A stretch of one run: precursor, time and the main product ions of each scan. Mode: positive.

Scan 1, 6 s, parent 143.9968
mz,intensity
62.9294,5
78.9972,4
84.9376,2
84.9598,100
97.0075,12
102.9482,7
102.9702,17
120.0236,27
120.9809,4
121.9660,17
122.0192,39

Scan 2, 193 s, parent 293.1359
mz,intensity
75.0271,5
111.1301,5
168.1024,8
247.0757,7
293.1362,100

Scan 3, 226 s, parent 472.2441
mz,intensity
86.0963,8
180.1016,100
303.1701,36
347.1603,26

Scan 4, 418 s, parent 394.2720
mz,intensity
54.2957,5
105.1533,6
137.5867,6
149.6288,6
184.6998,7
249.7218,6
394.2715,100

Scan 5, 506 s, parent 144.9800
mz,intensity
62.9294,19
103.9555,13
121.9661,100
144.9822,4

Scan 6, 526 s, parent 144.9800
mz,intensity
62.9295,19
103.9556,12
121.9661,100
144.9822,4

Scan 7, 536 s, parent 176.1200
mz,intensity
57.0701,4
135.0440,7
135.0666,6
135.0916,6
136.0212,6
136.0874,11
136.0983,6
153.9362,9
159.0663,5
176.1179,100

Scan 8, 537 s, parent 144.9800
mz,intensity
62.9294,20
103.9555,13
120.9650,2
121.9660,100
144.9821,4

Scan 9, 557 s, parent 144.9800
mz,intensity
62.9294,17
103.9555,12
121.9661,100
144.9823,5

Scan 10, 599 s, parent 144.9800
mz,intensity
62.9294,18
103.9555,14
121.9661,100
144.9818,5

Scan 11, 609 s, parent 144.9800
mz,intensity
62.9294,20
103.9555,14
121.9660,100
144.9819,5

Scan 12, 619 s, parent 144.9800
mz,intensity
62.9294,22
103.9555,12
121.9661,100
144.9821,4

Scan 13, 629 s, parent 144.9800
mz,intensity
62.9295,18
103.9553,12
121.9661,100
144.9819,4

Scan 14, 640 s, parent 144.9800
mz,intensity
62.9294,18
103.9554,13
121.9660,100
144.9820,4

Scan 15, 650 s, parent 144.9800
mz,intensity
62.9295,15
103.9555,12
121.9662,100
144.9822,6

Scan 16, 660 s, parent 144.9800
mz,intensity
62.9295,22
103.9555,16
121.9661,100
144.9821,5

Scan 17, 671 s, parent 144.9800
mz,intensity
62.9295,20
103.9557,15
121.9662,100
144.9822,4

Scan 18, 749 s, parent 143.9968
mz,intensity
62.9296,4
83.9302,4
84.9598,100
97.0077,13
102.0134,5
102.9485,4
102.9704,17
103.9560,5
120.0236,36
120.9810,5
121.9661,31
122.0191,55
126.9561,4

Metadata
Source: Rattus
MS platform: Q Exactive
Preparation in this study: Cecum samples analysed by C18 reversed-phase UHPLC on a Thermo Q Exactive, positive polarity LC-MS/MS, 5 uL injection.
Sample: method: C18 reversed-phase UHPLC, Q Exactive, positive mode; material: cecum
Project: SEED - Rat Cecum
Repository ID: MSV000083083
